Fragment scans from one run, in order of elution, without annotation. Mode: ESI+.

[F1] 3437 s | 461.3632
(83.1085 0.095) / (85.1060 0.361) / (99.0897 0.458) / (113.1174 0.076) / (141.1350 0.735) / (149.0267 0.165) / (155.1073 0.584) / (167.1105 0.041) / (289.0982 1.000) / (303.1933 0.813) / (307.1591 0.442) / (321.2043 0.381) / (443.4760 0.279)

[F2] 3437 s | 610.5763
(255.2325 0.193) / (283.2637 1.000) / (311.2950 0.194) / (610.5747 0.280)

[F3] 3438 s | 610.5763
(255.2579 0.157) / (283.3035 1.000) / (311.3437 0.207) / (328.3919 0.037)

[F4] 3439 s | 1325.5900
(464.4639 0.081) / (499.3002 0.058) / (532.7358 0.068) / (540.4685 0.070) / (760.5981 0.126) / (769.5507 0.099) / (774.8080 0.108) / (785.6407 0.134) / (786.7335 1.000) / (787.6336 0.302) / (875.7061 0.133) / (917.3539 0.104) / (956.1094 0.066) / (1214.0209 0.077) / (1264.9528 0.083) / (1281.9486 0.057) / (1291.1107 0.077) / (1307.5623 0.111)

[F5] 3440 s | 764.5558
(184.1026 0.099) / (280.3440 0.030) / (361.2914 0.174) / (378.3090 1.000) / (378.9135 0.034) / (387.3132 0.469) / (404.3118 0.753) / (500.4930 0.039) / (579.5659 0.124) / (623.5986 0.129) / (746.6505 0.271)

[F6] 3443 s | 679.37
(305.3391 0.134) / (322.0694 1.000) / (323.3516 0.745) / (339.3738 0.032) / (567.5582 0.036) / (623.4934 0.203) / (660.5935 0.092) / (661.8629 0.417) / (662.5090 0.808)

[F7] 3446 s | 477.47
(137.1455 0.058) / (183.1573 0.058) / (207.2070 0.058) / (267.2470 0.073) / (281.3215 0.095) / (295.2895 0.112) / (309.3176 0.122) / (323.3451 0.123) / (337.3238 0.145) / (351.3513 0.154) / (365.3464 0.126) / (375.3690 0.063) / (379.3966 0.141) / (393.4199 0.184) / (407.4189 0.088) / (421.4244 0.092) / (441.5296 0.105) / (459.4723 1.000)

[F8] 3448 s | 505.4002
(149.0919 0.044) / (169.1387 0.066) / (266.2275 0.054) / (295.2530 0.054) / (309.3521 0.054) / (323.3719 0.062) / (365.4400 0.093) / (393.3023 0.063) / (403.4457 0.037) / (407.4800 0.048) / (418.4703 0.069) / (421.5170 0.052) / (446.3748 0.050) / (447.4998 0.080) / (449.4614 0.086) / (459.4457 0.075) / (469.5427 0.085) / (487.4681 1.000)

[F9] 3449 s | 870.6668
(184.0928 0.124) / (307.3529 0.094) / (685.0085 0.056) / (685.7042 1.000) / (729.6857 0.298) / (772.7475 0.030) / (811.6674 0.052) / (812.7460 0.295) / (852.9506 0.058)

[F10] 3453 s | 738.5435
(91.0541 0.096) / (93.0697 0.082) / (95.0854 0.086) / (105.0698 0.086) / (107.0855 0.075) / (117.0699 0.055) / (119.0856 0.146) / (121.1013 0.099) / (129.0548 0.113) / (131.0858 0.068) / (133.1013 0.113) / (147.1171 0.061) / (171.1173 0.061) / (203.1798 0.192) / (269.2271 0.086) / (280.3003 0.244) / (361.2743 1.000) / (378.2773 0.422)

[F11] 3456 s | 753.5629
(266.3316 0.043) / (267.3316 0.045) / (364.3531 0.787) / (365.3192 1.000) / (366.3027 0.482) / (389.3646 0.243) / (390.3729 0.585) / (391.3337 0.496) / (392.3172 0.093) / (613.6512 0.395) / (735.8425 0.048) / (736.7238 0.365)

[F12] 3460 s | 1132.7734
(309.2830 0.049) / (610.6644 0.082) / (628.7208 0.583) / (646.7457 0.090) / (721.7937 0.062) / (790.7382 0.107) / (952.8388 0.210) / (970.6461 0.122) / (1114.8622 1.000)

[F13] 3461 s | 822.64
(184.0480 1.000) / (185.0550 0.033) / (639.6020 0.173) / (680.7143 0.041) / (681.6693 0.330) / (763.6201 0.779)

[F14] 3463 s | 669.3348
(295.2885 1.000) / (340.0610 0.318) / (613.6273 0.103) / (650.4706 0.078) / (651.7250 0.331) / (652.3818 0.908)

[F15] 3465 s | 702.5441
(313.3129 0.189) / (339.3416 0.197) / (364.2911 0.662) / (390.3011 1.000) / (684.6206 0.220)

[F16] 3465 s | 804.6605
(125.0001 0.035) / (146.9825 0.036) / (164.0093 0.033) / (184.0737 1.000) / (185.0773 0.301) / (186.0781 0.302) / (187.0813 0.075) / (663.5305 0.048)

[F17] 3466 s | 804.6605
(184.0760 0.099) / (443.3633 0.036) / (444.4327 0.057) / (605.6471 0.052) / (619.6753 1.000) / (663.6728 0.543) / (745.6395 0.120) / (746.7479 0.270) / (761.7267 0.073) / (786.6373 0.090) / (787.7401 0.051)

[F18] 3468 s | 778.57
(385.3366 0.053) / (386.3208 0.083) / (387.3454 0.053) / (389.4572 0.513) / (390.3017 1.000) / (391.2935 0.041) / (392.3073 0.193) / (393.2988 0.245) / (394.3010 0.104) / (637.5608 0.212) / (759.7411 0.037) / (760.6431 0.216)

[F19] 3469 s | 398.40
(338.3788 1.000)

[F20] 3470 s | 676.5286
(313.2829 0.233) / (364.2601 1.000) / (392.3051 0.067) / (658.5659 0.154)

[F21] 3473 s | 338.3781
(95.1222 0.249) / (100.0631 0.131) / (109.1449 0.088) / (121.1559 0.354) / (139.0996 0.234) / (149.1735 0.135) / (170.1110 0.093) / (191.1068 0.169) / (195.1277 0.099) / (219.9167 0.123) / (221.1862 0.088) / (226.2700 0.197) / (240.2952 0.088) / (281.2664 0.161) / (282.2238 0.386) / (293.3232 0.150) / (320.2670 1.000) / (322.1852 0.256)

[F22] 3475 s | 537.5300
(254.2487 0.068) / (281.2961 0.221) / (282.2798 1.000) / (299.3064 0.317) / (310.3114 0.074)

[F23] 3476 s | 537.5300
(253.2709 0.059) / (281.3148 1.000) / (282.2647 0.193) / (299.3123 0.325) / (309.3270 0.074) / (519.6207 0.145) / (520.3279 0.032)

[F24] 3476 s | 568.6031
(296.3319 0.036) / (297.3356 0.005) / (312.3271 0.034) / (550.5938 0.055) / (551.5976 0.009) / (568.6032 1.000)

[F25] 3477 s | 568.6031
(296.3375 0.129) / (312.3729 0.145) / (532.6096 0.085) / (533.5909 0.036) / (549.6249 0.048) / (550.6450 1.000) / (551.6387 0.366)

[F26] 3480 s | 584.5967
(284.2953 0.082) / (296.3316 0.475) / (299.3189 0.127) / (394.4418 0.052) / (408.4573 0.116) / (422.4728 0.055) / (440.4469 0.139) / (450.5041 0.063) / (454.4626 0.243) / (464.5199 0.058) / (468.4781 0.288) / (482.4939 0.265) / (496.5098 0.255) / (510.5256 0.247) / (524.5411 0.197) / (538.5566 0.150) / (566.5887 0.237) / (584.5988 1.000)

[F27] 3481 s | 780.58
(389.3749 0.190) / (390.3536 0.964) / (391.2754 1.000) / (392.2462 0.424) / (394.3046 0.038) / (639.5895 0.155) / (761.6417 0.072) / (762.6014 0.243)

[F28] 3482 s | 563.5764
(123.1200 0.232) / (125.1211 0.239) / (137.0927 0.253) / (139.1358 0.208) / (151.1377 0.563) / (153.1711 0.163) / (165.1259 0.270) / (179.1819 0.242) / (191.2193 0.118) / (193.1952 0.474) / (233.2334 0.084) / (507.5332 0.101) / (517.5195 0.130) / (519.6055 0.102) / (527.5790 0.509) / (544.6685 0.141) / (545.5918 1.000) / (546.6479 0.336)

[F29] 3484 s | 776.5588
(294.3530 0.030) / (385.3231 0.385) / (392.3143 1.000) / (392.9312 0.032) / (635.6459 0.048) / (758.6674 0.143)

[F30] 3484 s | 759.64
(184.0861 0.711) / (294.3524 0.042) / (617.7619 0.073) / (618.6256 1.000) / (741.7019 0.126)

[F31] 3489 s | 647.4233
(423.1732 0.033) / (479.2329 0.238) / (535.2775 0.431) / (535.3453 0.809) / (591.3551 1.000) / (647.4229 0.927)

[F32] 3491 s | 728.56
(339.3232 0.229) / (364.3168 0.049) / (365.3005 0.051) / (390.2900 1.000) / (587.5864 0.107) / (710.6307 0.147)

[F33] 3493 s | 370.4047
(88.1150 0.133) / (106.1402 0.750) / (121.0798 0.167) / (147.1868 0.383) / (179.2327 0.310) / (203.2203 0.177) / (215.2330 0.224) / (219.2695 0.152) / (244.2960 1.000) / (248.3026 0.266) / (257.2103 0.223) / (283.3032 0.234) / (288.3576 0.147) / (293.2968 0.327) / (311.0890 0.302) / (312.3344 0.252) / (328.3022 0.236) / (339.3378 0.531)

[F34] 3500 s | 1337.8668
(630.7527 0.611) / (762.8331 0.127) / (768.6557 0.182) / (770.8438 0.350) / (772.2001 0.311) / (772.8659 0.730) / (797.7762 0.177) / (800.7738 0.143) / (813.6536 0.140) / (954.9312 0.368) / (973.1063 0.095) / (1116.8828 0.745) / (1122.2665 0.114) / (1133.9609 0.129) / (1134.8777 0.265) / (1278.7054 0.130) / (1318.9933 0.142) / (1319.9574 1.000)

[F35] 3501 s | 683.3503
(195.2225 0.038) / (291.3511 0.160) / (309.3069 1.000) / (311.3111 0.039) / (339.9625 0.253) / (536.5918 0.064) / (537.6676 0.032) / (552.7671 0.038) / (627.5500 0.137) / (665.0341 0.097) / (666.1950 0.814) / (666.8879 0.038)

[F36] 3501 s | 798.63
(184.0808 1.000) / (185.0542 0.175) / (657.6628 0.049) / (755.6876 0.145)

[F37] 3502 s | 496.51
(167.1497 0.085) / (443.4851 0.105) / (461.5060 1.000) / (478.5122 0.194) / (479.4836 0.462)

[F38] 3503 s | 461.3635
(85.0885 0.466) / (99.0749 0.505) / (113.0949 0.093) / (121.1343 0.046) / (123.1631 0.100) / (141.1024 0.883) / (149.0667 0.218) / (155.1490 0.713) / (167.1272 0.178) / (289.0591 1.000) / (302.3456 0.100) / (303.1754 0.792) / (307.1533 0.486) / (321.2088 0.438) / (403.4229 0.077) / (405.4679 0.082) / (443.4515 0.875) / (444.2612 0.054)

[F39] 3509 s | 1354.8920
(566.6119 0.125) / (567.6848 0.077) / (788.6842 1.000) / (789.6594 0.635)

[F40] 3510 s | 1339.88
(552.7546 0.078) / (631.6812 0.064) / (632.5081 0.086) / (771.7100 0.060) / (772.8451 0.167) / (773.6950 0.257) / (774.8785 0.064) / (788.6577 1.000) / (789.7560 0.065) / (799.7829 0.070) / (800.9142 0.071) / (811.5912 0.065) / (956.8073 0.166) / (1016.1992 0.060) / (1060.2297 0.069) / (1118.7903 0.226) / (1164.9751 0.093) / (1321.9143 0.398)

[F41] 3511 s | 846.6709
(184.0224 0.266) / (659.6971 0.057) / (660.7590 0.062) / (661.6406 0.702) / (705.6517 1.000) / (786.6234 0.059) / (787.6404 0.175) / (788.7607 0.480)

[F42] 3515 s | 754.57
(361.2805 0.152) / (362.2972 0.265) / (363.3012 0.186) / (390.4202 0.032) / (392.3579 0.684) / (393.3355 1.000) / (394.2997 0.546) / (613.6224 0.366) / (735.6699 0.047) / (736.6387 0.319)

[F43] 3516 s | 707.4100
(184.0961 0.101) / (321.9902 0.275) / (333.3568 0.289) / (351.3640 1.000) / (566.6764 0.045) / (688.7439 0.039) / (689.7628 0.151) / (690.4991 0.481)

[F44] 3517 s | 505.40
(123.1510 0.111) / (151.1344 0.048) / (207.1804 0.045) / (253.1880 0.047) / (267.3350 0.048) / (277.3424 0.052) / (281.3008 0.075) / (295.3419 0.047) / (309.3369 0.074) / (323.3666 0.051) / (337.4139 0.079) / (421.6608 0.060) / (445.2119 0.041) / (446.4573 0.056) / (447.4059 0.098) / (486.5815 0.039) / (487.5657 1.000) / (497.3199 0.043)

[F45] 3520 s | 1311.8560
(524.6144 0.256) / (525.8537 0.106) / (543.4820 0.072) / (604.8864 0.204) / (746.6880 1.000) / (747.7754 0.350) / (772.7697 0.095) / (788.7408 0.931) / (789.7657 0.804) / (808.4202 0.091) / (947.5822 0.111) / (955.4230 0.071) / (1058.2583 0.130) / (1091.8816 0.102) / (1113.0245 0.120) / (1266.0565 0.072) / (1294.7659 0.445) / (1295.8296 0.316)

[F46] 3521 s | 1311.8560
(566.8266 0.058) / (622.8674 0.033) / (652.4293 0.052) / (704.6826 0.040) / (744.5939 0.077) / (746.6989 0.445) / (762.8480 0.047) / (766.7741 0.042) / (788.6929 1.000) / (825.9389 0.037) / (913.2238 0.038) / (928.9023 0.114) / (947.0200 0.128) / (1091.0012 0.073) / (1108.8625 0.061) / (1223.8201 0.050) / (1293.7449 0.125) / (1294.3469 0.053)

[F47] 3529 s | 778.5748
(361.3338 0.090) / (364.3168 0.086) / (387.3391 0.465) / (390.3508 0.056) / (392.3481 1.000) / (415.3721 0.039) / (418.3524 0.424) / (637.6534 0.105) / (760.6909 0.208)

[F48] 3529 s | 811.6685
(184.0934 1.000) / (185.0321 0.066) / (628.6345 0.040) / (752.6760 0.213) / (753.6642 0.070) / (793.8403 0.093) / (794.8088 0.127)

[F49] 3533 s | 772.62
(184.0890 0.428) / (629.6785 0.084) / (630.7414 0.185) / (631.6711 1.000)

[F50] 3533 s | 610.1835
(149.0453 0.152) / (221.0851 0.292) / (239.0956 0.109) / (266.9998 0.074) / (281.0518 0.164) / (283.2639 0.058) / (285.0103 0.243) / (299.0625 0.165) / (344.9774 0.040) / (355.0709 1.000) / (400.9858 0.145) / (415.0378 0.108) / (418.9964 0.056)

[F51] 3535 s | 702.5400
(311.2451 0.150) / (313.2774 0.095) / (339.2917 0.277) / (364.2798 1.000) / (390.2832 0.549) / (392.2889 0.799) / (684.5721 0.351)

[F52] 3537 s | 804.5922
(91.0541 0.094) / (93.0698 0.101) / (95.0854 0.104) / (105.0699 0.078) / (107.0856 0.081) / (109.1013 0.056) / (119.0857 0.097) / (121.1014 0.086) / (131.0858 0.081) / (133.1014 0.080) / (184.0738 0.112) / (292.3008 0.059) / (320.3317 0.123) / (387.2902 1.000) / (389.3058 0.107) / (390.2773 0.100) / (415.3213 0.297) / (418.3091 0.222)

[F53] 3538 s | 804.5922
(387.3372 0.367) / (389.4443 0.039) / (390.3044 0.454) / (415.3785 0.184) / (416.3732 0.097) / (418.3234 1.000) / (419.0831 0.035) / (444.4291 0.127) / (619.6476 0.064) / (663.6508 0.145) / (746.6843 0.036) / (786.6942 0.226)

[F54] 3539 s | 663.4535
(496.1270 0.059) / (551.6368 0.807) / (552.5732 0.124) / (607.3520 0.862) / (607.9742 1.000)

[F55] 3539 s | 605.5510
(93.0698 0.035) / (95.0855 0.320) / (97.1011 0.176) / (107.0855 0.034) / (109.1012 0.255) / (111.1169 0.113) / (121.1014 0.117) / (123.1170 0.131) / (135.1171 0.130) / (137.1328 0.060) / (149.1329 0.072) / (151.1485 0.043) / (163.1485 0.035) / (165.1642 0.036) / (247.2426 0.068) / (265.2532 0.183) / (267.2687 0.074) / (605.5513 1.000)

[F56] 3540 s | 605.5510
(135.1076 0.091) / (137.0921 0.069) / (149.1077 0.075) / (151.1262 0.086) / (153.1368 0.032) / (165.1968 0.067) / (179.2140 0.040) / (247.2560 0.219) / (249.2627 0.086) / (265.2432 1.000) / (267.2281 0.406) / (293.2629 0.080) / (321.2758 0.240) / (323.3047 0.052) / (531.5451 0.221) / (549.3700 0.136) / (586.6315 0.108) / (587.6100 0.212)

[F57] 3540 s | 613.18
(149.0452 0.872) / (221.0849 0.655) / (222.0856 0.479) / (223.0813 0.418) / (264.2690 0.689) / (283.0483 0.358) / (285.0101 0.704) / (286.0106 0.716) / (287.0074 0.888) / (288.0072 0.352) / (300.0627 0.350) / (301.0600 0.344) / (355.0707 0.421) / (356.0714 0.879) / (357.0684 0.968) / (358.0687 1.000) / (402.9832 0.395) / (403.9832 0.437)

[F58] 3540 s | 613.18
(221.1103 0.044) / (223.0999 0.039) / (264.2969 0.131) / (269.1300 0.040) / (282.1980 0.040) / (283.0231 0.046) / (355.0531 0.428) / (356.0530 0.708) / (357.0731 0.933) / (358.0803 1.000) / (372.0903 0.043) / (373.0333 0.052) / (374.0607 0.059) / (556.4699 0.064) / (580.1156 0.135) / (594.6252 0.039) / (595.5894 0.053) / (596.2567 0.069)

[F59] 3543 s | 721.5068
(118.0257 0.053) / (123.0631 0.048) / (134.8624 0.052) / (148.9793 0.049) / (170.8227 0.048) / (184.0737 1.000) / (185.0773 0.176) / (219.2123 0.053) / (261.0678 0.060) / (297.2140 0.067) / (336.0268 0.057) / (374.8865 0.046) / (495.2577 0.064) / (581.5444 0.213) / (607.3929 0.142) / (650.3021 0.067)

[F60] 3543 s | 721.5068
(184.0983 0.413) / (185.1487 0.090) / (451.4020 0.098) / (579.4987 0.124) / (580.5016 0.308) / (581.5750 1.000) / (607.6320 0.039) / (662.8551 0.040) / (663.5806 0.799) / (664.6321 0.038) / (705.0681 0.128)

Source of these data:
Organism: Homo sapiens
Mass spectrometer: LTQ Orbitrap Velos
Preparation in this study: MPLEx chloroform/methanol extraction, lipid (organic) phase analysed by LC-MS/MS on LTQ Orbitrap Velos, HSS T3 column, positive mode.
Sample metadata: material: primary human microvascular endothelial cells; extract: MPLEx chloroform phase (lipids); time: 36 h; method: lipidomics, positive mode, HSS T3 column, LTQ Orbitrap Velos; treatment: mock infection
Study: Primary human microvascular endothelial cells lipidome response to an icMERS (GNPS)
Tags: omics, lipidomics, MERS-CoV
MassIVE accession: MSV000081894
